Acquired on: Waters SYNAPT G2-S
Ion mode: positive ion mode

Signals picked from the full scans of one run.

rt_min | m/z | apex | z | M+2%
0.59 | 156.077 | 2.9e3 | - | -
0.59 | 351.176 | 2.2e3 | - | -
0.59 | 260.113 | 2.2e3 | - | -
0.59 | 186.076 | 1.5e3 | - | -
0.59 | 247.129 | 1.4e3 | - | -
0.59 | 112.076 | 1.3e3 | - | -
0.59 | 278.124 | 1.3e3 | - | -
0.59 | 333.165 | 1.2e3 | - | -
0.59 | 261.107 | 1.1e3 | - | -
0.59 | 194.049 | 9.4e2 | - | -
0.59 | 232.118 | 8.8e2 | - | -
0.59 | 272.171 | 8.4e2 | - | -
0.59 | 867.234 | 7.2e2 | - | -
0.59 | 206.103 | 6.4e2 | - | -
0.59 | 317.097 | 4.4e2 | - | -
0.59 | 205.082 | 4.4e2 | - | -
0.59 | 223.073 | 3.9e2 | - | -
0.61 | 189.087 | 8.3e3 | - | -
0.61 | 353.112 | 8.1e3 | - | -
0.61 | 110.061 | 6.7e3 | - | -
0.61 | 124.087 | 5.1e3 | - | -
0.61 | 166.098 | 4.5e3 | - | -
0.61 | 150.078 | 4.2e3 | - | -
0.61 | 162.022 | 3.6e3 | - | -
0.61 | 183.113 | 3.4e3 | - | -
0.61 | 239.139 | 2.9e3 | - | -
0.61 | 291.155 | 2.7e3 | - | -
0.61 | 324.096 | 2.2e3 | - | -
0.61 | 194.093 | 2.0e3 | - | -
0.61 | 200.092 | 1.9e3 | - | -
0.61 | 255.135 | 1.7e3 | - | -
0.61 | 237.036 | 1.4e3 | - | -
0.61 | 216.098 | 1.4e3 | - | -
0.61 | 258.145 | 1.3e3 | - | -
0.61 | 242.103 | 1.3e3 | - | -
0.61 | 254.069 | 1.2e3 | - | -
0.61 | 308.123 | 1.2e3 | - | -
0.61 | 217.067 | 1.2e3 | - | -
0.61 | 363.068 | 1.0e3 | - | -
0.61 | 290.928 | 9.2e2 | - | -
0.61 | 219.097 | 8.1e2 | - | -
0.61 | 306.902 | 7.8e2 | - | -
0.61 | 192.033 | 6.7e2 | - | -
0.61 | 276.120 | 6.6e2 | - | -
0.61 | 109.077 | 6.5e2 | - | -
0.61 | 236.059 | 5.3e2 | - | -
0.61 | 218.102 | 5.0e2 | - | -
0.61 | 216.086 | 4.9e2 | - | -
0.61 | 325.113 | 4.1e2 | - | -
0.61 | 257.055 | 4.1e2 | - | -
0.63 | 268.946 | 5.8e3 | - | -
0.63 | 130.123 | 5.1e3 | - | -
0.63 | 252.972 | 4.0e3 | - | -
0.63 | 172.061 | 3.6e3 | - | -
0.63 | 261.145 | 2.6e3 | - | -
0.63 | 313.053 | 2.5e3 | - | -
0.63 | 138.092 | 2.5e3 | - | -
0.63 | 444.987 | 1.6e3 | - | -
0.63 | 236.998 | 1.2e3 | - | -
0.63 | 482.953 | 1.2e3 | - | -
0.63 | 158.028 | 6.0e2 | - | -
0.64 | 167.093 | 8.0e3 | - | -
0.64 | 165.102 | 6.2e3 | - | -
0.64 | 136.062 | 6.1e3 | - | -
0.64 | 186.022 | 4.3e3 | - | -
0.64 | 250.038 | 3.5e3 | 1 | -
0.64 | 152.057 | 2.9e3 | - | -
0.64 | 364.063 | 2.5e3 | - | -
0.64 | 139.097 | 2.2e3 | - | -
0.64 | 273.155 | 1.9e3 | - | -
0.64 | 204.033 | 1.7e3 | - | -
0.64 | 458.129 | 1.4e3 | - | -
0.64 | 429.013 | 5.1e2 | - | -
0.66 | 230.990 | 7.1e3 | - | -
0.66 | 231.171 | 5.9e3 | - | -
0.66 | 171.076 | 5.5e3 | - | -
0.66 | 341.048 | 4.5e3 | - | -
0.66 | 389.020 | 2.5e3 | - | -
0.66 | 195.076 | 2.5e3 | - | -
0.66 | 260.087 | 2.0e3 | - | -
0.66 | 214.070 | 1.9e3 | - | -
0.66 | 257.148 | 1.4e3 | - | -
0.66 | 232.028 | 8.3e2 | - | -
0.66 | 199.069 | 8.0e2 | - | -
0.66 | 146.027 | 6.1e2 | - | -
0.68 | 298.114 | 4.8e3 | - | -
0.68 | 429.079 | 4.2e3 | - | -
0.68 | 391.026 | 3.0e3 | - | -
0.68 | 101.060 | 2.9e3 | - | -
0.68 | 459.073 | 2.2e3 | - | -
0.68 | 256.093 | 2.0e3 | - | -
0.68 | 395.095 | 1.2e3 | - | -
0.68 | 148.040 | 1.1e3 | - | -
0.68 | 408.149 | 5.1e2 | - | -
0.69 | 128.082 | 8.4e3 | - | -
0.69 | 200.103 | 7.8e3 | - | -
0.69 | 269.124 | 7.0e3 | - | -
0.69 | 155.045 | 5.6e3 | - | -
0.69 | 157.097 | 4.7e3 | - | -
0.69 | 269.074 | 3.3e3 | - | -
0.69 | 189.123 | 3.2e3 | - | -
0.69 | 185.092 | 2.7e3 | - | -
0.69 | 129.066 | 2.5e3 | - | -
0.69 | 175.119 | 2.2e3 | - | -
0.69 | 156.077 | 1.9e3 | - | -
0.69 | 238.072 | 1.5e3 | - | -
0.69 | 289.175 | 1.5e3 | - | -
0.69 | 178.087 | 1.4e3 | - | -
0.69 | 275.073 | 9.7e2 | - | -
0.69 | 289.139 | 8.7e2 | - | -
0.69 | 181.060 | 7.9e2 | - | -
0.69 | 229.082 | 4.9e2 | - | -
0.71 | 330.118 | 8.1e3 | - | -
0.71 | 302.087 | 6.7e3 | - | -
0.71 | 145.050 | 5.7e3 | - | -
0.71 | 142.087 | 5.6e3 | - | -
0.71 | 351.158 | 5.6e3 | - | -
0.71 | 331.161 | 5.4e3 | - | -
0.71 | 168.066 | 5.4e3 | - | -
0.71 | 172.097 | 4.4e3 | - | -
0.71 | 332.133 | 4.3e3 | - | -
0.71 | 203.139 | 3.6e3 | - | -
0.71 | 223.108 | 3.5e3 | - | -
0.71 | 154.086 | 3.3e3 | - | -
0.71 | 124.039 | 3.2e3 | - | -
0.71 | 152.071 | 3.0e3 | - | -
0.71 | 156.102 | 3.0e3 | - | -
0.71 | 276.108 | 2.7e3 | - | -
0.71 | 112.112 | 2.6e3 | - | -
0.71 | 242.113 | 2.6e3 | - | -
0.71 | 154.050 | 2.6e3 | - | -
0.71 | 216.123 | 2.4e3 | - | -
0.71 | 184.060 | 2.2e3 | - | -
0.71 | 248.113 | 2.0e3 | - | -
0.71 | 137.060 | 1.8e3 | - | -
0.71 | 186.113 | 1.8e3 | - | -
0.71 | 196.107 | 1.6e3 | - | -
0.71 | 136.087 | 1.3e3 | - | -
0.71 | 302.135 | 1.1e3 | - | -
0.71 | 202.107 | 9.1e2 | - | -
0.71 | 241.082 | 9.0e2 | - | -
0.71 | 246.133 | 8.9e2 | - | -
0.71 | 251.103 | 8.6e2 | - | -
0.71 | 241.032 | 8.6e2 | - | -
0.71 | 315.155 | 7.4e2 | - | -
0.71 | 198.038 | 6.7e2 | - | -
0.71 | 318.129 | 5.0e2 | - | -
0.71 | 317.145 | 4.3e2 | - | -
0.73 | 138.055 | 6.1e3 | - | -
0.73 | 364.063 | 6.0e3 | - | -
0.73 | 381.117 | 4.0e3 | - | -
0.73 | 244.119 | 3.4e3 | - | -
0.73 | 258.097 | 2.3e3 | - | -
0.73 | 272.113 | 2.1e3 | - | -
0.73 | 243.098 | 2.1e3 | - | -
0.73 | 291.105 | 2.1e3 | - | -
0.73 | 375.150 | 1.9e3 | - | -
0.73 | 197.092 | 1.9e3 | - | -
0.73 | 408.053 | 1.9e3 | - | -
0.73 | 281.110 | 1.8e3 | - | -
0.73 | 393.100 | 1.8e3 | - | -
0.73 | 102.055 | 1.7e3 | - | -
0.73 | 127.087 | 1.6e3 | - | -
0.73 | 413.106 | 1.6e3 | - | -
0.73 | 319.161 | 1.5e3 | - | -
0.73 | 267.098 | 1.5e3 | - | -
0.73 | 280.139 | 1.4e3 | - | -
0.73 | 453.124 | 1.2e3 | - | -
0.73 | 307.079 | 1.2e3 | - | -
0.73 | 368.155 | 1.1e3 | - | -
0.73 | 239.103 | 9.9e2 | - | -
0.73 | 209.092 | 8.7e2 | - | -
0.73 | 136.039 | 8.6e2 | - | -
0.73 | 198.076 | 8.3e2 | - | -
0.73 | 134.060 | 7.7e2 | - | -
0.73 | 251.070 | 6.0e2 | - | -
0.73 | 256.130 | 5.4e2 | - | -
0.75 | 207.113 | 9.1e3 | - | -
0.75 | 290.123 | 6.8e3 | 1 | -
0.75 | 122.024 | 4.7e3 | - | -
0.75 | 112.040 | 4.7e3 | - | -
0.75 | 144.066 | 4.1e3 | - | -
0.75 | 289.055 | 2.4e3 | - | -
0.75 | 140.035 | 2.0e3 | - | -
0.75 | 226.069 | 1.8e3 | - | -
0.75 | 314.037 | 1.6e3 | - | -
0.75 | 274.128 | 8.4e2 | - | -
0.75 | 476.173 | 5.7e2 | - | -
0.75 | 164.037 | 4.7e2 | - | -
0.75 | 274.091 | 4.4e2 | - | -
0.76 | 144.113 | 5.3e3 | - | -
0.76 | 169.061 | 5.2e3 | - | -
0.76 | 330.059 | 4.5e3 | - | -
0.76 | 122.060 | 4.2e3 | - | -
0.76 | 260.124 | 4.1e3 | - | -
0.76 | 345.093 | 3.5e3 | - | -
0.76 | 196.072 | 3.4e3 | - | -
0.76 | 264.053 | 3.4e3 | - | -
0.76 | 215.139 | 3.1e3 | - | -
0.76 | 162.058 | 2.8e3 | - | -
